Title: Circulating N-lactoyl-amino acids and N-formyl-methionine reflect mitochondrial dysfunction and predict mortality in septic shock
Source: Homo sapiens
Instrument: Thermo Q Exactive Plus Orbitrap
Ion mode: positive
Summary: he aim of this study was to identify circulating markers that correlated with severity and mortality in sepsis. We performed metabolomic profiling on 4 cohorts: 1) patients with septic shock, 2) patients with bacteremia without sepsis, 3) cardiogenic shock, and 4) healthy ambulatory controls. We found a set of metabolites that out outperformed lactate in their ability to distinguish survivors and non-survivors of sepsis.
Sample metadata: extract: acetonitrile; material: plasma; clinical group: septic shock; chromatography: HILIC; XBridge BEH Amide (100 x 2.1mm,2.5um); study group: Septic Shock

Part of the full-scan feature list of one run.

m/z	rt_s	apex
433.237	302	1.8e5
255.095	303	1.2e6
443.166	303	7.8e5
227.064	303	5.5e5
503.114	303	4.8e5
233.113	303	4.8e5
231.134	303	4.1e5
311.049	303	3.9e5
374.035	303	3.7e5
157.097	303	3.5e5
189.087	303	2.7e5
284.149	303	2.7e5
281.068	303	2.6e5
158.092	303	2.5e5
131.082	303	2.4e5
98.060	303	2.1e5
142.086	303	2.1e5
212.103	303	1.9e5
230.133	303	1.4e5
501.198	303	1.1e5
99.067	303	8.0e4
221.042	304	9.6e5
158.067	304	8.8e5
145.097	304	6.3e5
528.133	304	6.1e5
478.089	304	5.3e5
177.087	304	5.2e5
108.048	304	4.9e5
288.084	304	4.0e5
215.060	304	4.0e5
180.069	304	3.8e5
311.146	304	3.4e5
75.055	304	3.2e5
187.071	304	2.9e5
230.113	304	2.4e5
119.049	304	2.3e5
430.161	304	1.4e5
153.041	304	1.2e5
383.116	306	1.5e6
136.076	306	1.2e6
264.570	306	1.1e6
165.055	306	1.1e6
408.096	306	9.4e5
174.087	306	9.0e5
121.040	306	8.0e5
118.123	306	6.2e5
147.065	306	5.3e5
242.113	306	4.9e5
161.129	306	4.8e5
95.024	306	4.4e5
579.152	306	4.4e5
123.044	306	4.3e5
129.055	306	4.1e5
594.117	306	4.0e5
333.108	306	3.7e5
242.575	306	3.3e5
161.033	306	2.9e5
544.311	306	2.7e5
111.044	306	2.7e5
491.264	306	2.6e5
276.065	306	2.3e5
557.170	306	2.2e5
266.102	306	1.4e5
335.102	306	1.1e5
251.037	306	1.0e5
388.133	306	9.3e4
261.088	307	1.4e6
239.106	307	1.4e6
225.047	307	8.7e5
145.108	307	8.1e5
433.127	307	6.6e5
509.163	307	6.2e5
113.035	307	4.8e5
86.060	307	4.2e5
395.156	307	3.8e5
243.095	307	3.8e5
221.063	307	3.7e5
438.096	307	2.6e5
200.113	307	2.2e5
169.058	307	2.0e5
403.142	307	1.9e5
99.044	307	1.9e5
216.000	307	1.9e5
262.086	307	1.9e5
160.060	307	1.8e5
83.049	307	1.5e5
204.087	308	1.4e6
150.077	308	1.1e6
115.050	308	9.4e5
119.016	308	7.8e5
275.081	308	6.8e5
221.113	308	5.2e5
331.128	308	5.1e5
178.086	308	4.6e5
114.055	308	4.5e5
155.043	308	4.3e5
504.207	308	4.3e5
300.130	308	4.2e5
186.076	308	4.0e5
126.055	308	3.5e5
141.060	308	2.9e5
390.105	308	2.4e5
329.157	308	2.3e5
260.070	308	2.3e5
240.123	308	2.3e5
174.957	308	2.2e5
283.116	308	2.1e5
133.032	308	2.0e5
240.095	308	2.0e5
215.096	308	1.7e5
205.097	308	1.5e5
236.095	308	1.4e5
203.085	308	1.3e5
96.044	308	1.3e5
104.053	308	1.1e5
409.112	308	9.2e4
133.061	309	1.2e6
454.601	309	8.8e5
163.060	309	8.2e5
90.055	309	4.2e5
111.055	309	4.0e5
209.065	309	3.7e5
120.081	309	3.6e5
224.113	309	3.4e5
144.066	309	3.3e5
298.115	309	3.0e5
177.033	309	2.6e5
301.139	309	2.6e5
87.044	309	2.3e5
111.020	309	2.1e5
339.038	309	1.7e5
160.025	309	1.6e5
392.166	309	1.2e5
128.107	309	1.1e5
210.073	309	1.1e5
139.988	309	1.0e5
95.049	309	1.0e5
167.090	309	8.2e4
576.106	309	7.6e4
100.039	309	7.0e4
271.075	310	1.4e6
145.050	310	1.3e6
161.092	310	1.0e6
162.076	310	1.0e6
89.042	310	8.5e5
81.045	310	8.3e5
393.129	310	7.4e5
150.058	310	7.1e5
151.070	310	7.0e5
97.028	310	6.6e5
127.039	310	6.0e5
297.071	310	5.5e5
142.063	310	4.3e5
175.071	310	3.9e5
168.096	310	3.9e5
242.067	310	3.7e5
438.588	310	3.6e5
334.093	310	3.1e5
593.148	310	2.9e5
203.114	310	2.8e5
203.040	310	2.8e5
249.067	310	2.6e5
109.029	310	2.6e5
102.045	310	2.5e5
169.080	310	2.5e5
206.102	310	1.0e5
519.101	310	7.3e4
174.113	311	1.1e6
269.074	311	1.1e6
391.101	311	7.3e5
203.043	311	7.3e5
397.122	311	7.2e5
211.077	311	7.0e5
254.088	311	6.2e5
317.056	311	6.0e5
245.150	311	4.9e5
463.158	311	4.3e5
209.062	311	4.3e5
126.012	311	3.9e5
248.090	311	3.8e5
201.044	311	3.8e5
365.105	311	3.5e5
371.125	311	2.7e5
480.088	311	2.6e5
144.982	311	2.5e5
214.119	311	2.5e5
246.170	311	2.4e5
291.119	311	2.0e5
185.103	311	2.0e5
396.126	311	1.9e5
245.139	311	1.8e5
305.186	311	1.7e5
337.142	311	1.6e5
74.060	311	1.4e5
150.086	311	1.4e5
188.067	311	9.1e4
207.066	311	9.0e4
345.086	311	6.6e4
148.097	312	1.5e6
132.066	312	1.3e6
574.084	312	1.2e6
273.102	312	1.0e6
281.113	312	6.7e5
203.061	312	6.1e5
84.044	312	3.7e5
158.045	312	3.7e5
209.081	312	3.5e5
102.055	312	2.7e5
317.098	312	2.6e5
188.092	312	2.5e5
163.042	312	2.2e5
285.116	312	2.2e5
529.140	312	2.2e5
281.164	312	1.9e5
227.083	312	1.8e5
105.068	312	1.8e5
390.139	312	1.5e5
203.071	312	1.4e5
187.079	312	1.2e5
415.133	312	9.4e4
180.102	312	8.1e4
201.031	314	5.7e5
164.092	314	5.3e5
228.084	314	3.3e5
80.948	314	3.0e5
457.973	314	2.5e5
276.070	314	2.3e5
254.100	314	2.2e5
311.085	314	2.0e5
179.043	314	1.5e5
82.945	314	1.1e5
386.192	314	7.4e4
127.033	314	7.2e4
366.116	315	1.1e6
344.134	315	1.1e6
268.052	315	7.4e5
291.106	315	6.3e5
240.061	315	5.0e5
372.136	315	4.4e5
202.069	315	3.1e5
283.140	315	2.9e5
359.124	315	2.6e5
119.082	315	2.5e5
343.064	315	2.2e5
180.049	315	1.3e5
407.076	315	1.0e5
289.072	315	8.7e4
330.098	315	8.4e4
386.124	315	7.9e4
127.050	316	1.4e6
308.141	316	1.1e6
413.141	316	1.0e6
128.071	316	9.2e5
457.169	316	9.2e5
350.154	316	6.2e5
353.084	316	4.2e5
202.082	316	3.8e5
265.105	316	3.3e5
132.077	316	2.7e5
229.088	316	2.7e5
190.107	316	2.1e5
191.103	316	2.0e5
232.083	316	1.8e5
161.038	316	1.5e5
348.129	316	1.3e5
190.144	316	1.2e5
136.037	316	1.2e5
175.119	316	1.1e5
112.051	316	1.0e5
170.081	316	9.3e4
189.123	316	9.1e4
471.260	316	7.9e4
87.046	316	6.5e4
246.091	317	1.5e6
334.140	317	7.9e5
120.066	317	6.3e5
245.161	317	5.3e5
302.142	317	5.1e5
156.077	317	4.2e5
110.071	317	3.0e5
249.085	317	2.9e5
252.143	317	2.8e5
337.064	317	2.8e5
304.158	317	2.6e5
208.100	317	2.4e5
147.113	317	2.3e5
227.139	317	2.1e5
227.102	317	2.1e5
258.109	317	2.0e5
192.102	317	1.7e5
186.087	317	1.7e5
287.069	317	1.6e5
503.279	317	1.6e5
170.092	317	1.0e5
136.062	317	8.1e4
72.044	317	8.0e4
76.076	317	6.6e4
432.064	318	1.2e6
134.081	318	1.0e6
346.222	318	9.6e5
267.120	318	9.4e5
267.109	318	7.1e5
218.059	318	6.2e5
100.076	318	4.5e5
317.111	318	2.9e5
706.233	318	2.7e5
228.098	318	2.0e5
227.128	318	1.9e5
309.131	318	1.3e5
226.155	318	1.1e5
194.102	318	1.0e5
230.186	320	7.6e5
213.000	320	5.9e5
306.155	320	3.9e5
381.028	320	3.2e5
311.146	320	1.9e5
396.040	320	1.8e5
178.107	320	1.6e5
261.102	320	1.6e5
283.094	320	1.3e5
403.010	320	1.2e5
214.028	320	1.1e5
332.102	320	9.6e4
196.097	320	6.9e4
117.066	321	1.4e6
119.073	321	7.1e5
344.207	321	6.8e5
194.118	321	5.6e5
249.037	321	5.4e5
143.082	321	5.1e5
279.048	321	4.8e5
88.076	321	4.2e5
215.139	321	3.7e5
93.065	321	3.5e5
221.042	321	3.3e5
159.077	321	2.5e5
131.082	321	2.4e5
125.071	321	1.7e5
150.039	321	1.2e5
101.071	321	1.1e5
104.992	321	8.9e4
175.144	321	8.2e4
99.067	321	6.7e4
160.108	322	1.0e6
245.107	322	8.4e5
504.265	322	6.9e5
160.097	322	5.0e5
375.098	322	2.8e5
218.043	322	2.5e5
283.063	323	9.4e5
281.090	323	7.2e4
156.042	324	1.1e6
200.068	324	4.7e5
179.982	324	3.9e5
238.084	324	2.0e5
476.744	324	2.0e5
198.053	324	1.7e5
460.239	324	1.7e5
370.754	324	1.4e5
378.786	324	1.4e5
338.832	324	1.1e5
256.982	325	1.3e6
267.111	325	1.3e6
263.003	325	7.5e5
557.080	325	7.3e5
274.910	325	4.8e5
412.764	325	3.4e5
632.759	325	3.3e5
242.079	325	3.0e5
279.110	325	2.7e5
510.741	325	2.6e5
138.947	325	2.4e5
268.142	325	2.2e5
232.074	325	2.1e5
94.933	325	2.0e5
534.786	325	1.7e5
454.832	325	1.5e5
269.109	325	1.4e5
124.923	325	1.4e5
265.001	325	1.3e5
572.741	325	1.3e5
314.845	325	1.3e5
351.099	325	1.2e5
414.762	325	1.2e5
476.763	325	1.1e5
358.853	325	9.2e4
140.936	327	1.5e6
374.809	327	1.0e6
472.785	327	8.8e5
318.879	327	7.7e5
166.951	327	5.5e5
332.817	327	4.9e5
418.077	327	4.7e5
512.874	327	4.5e5
376.806	327	4.4e5
668.737	327	4.4e5
320.101	327	3.5e5
169.961	327	3.5e5
608.718	327	3.2e5
632.782	327	3.1e5
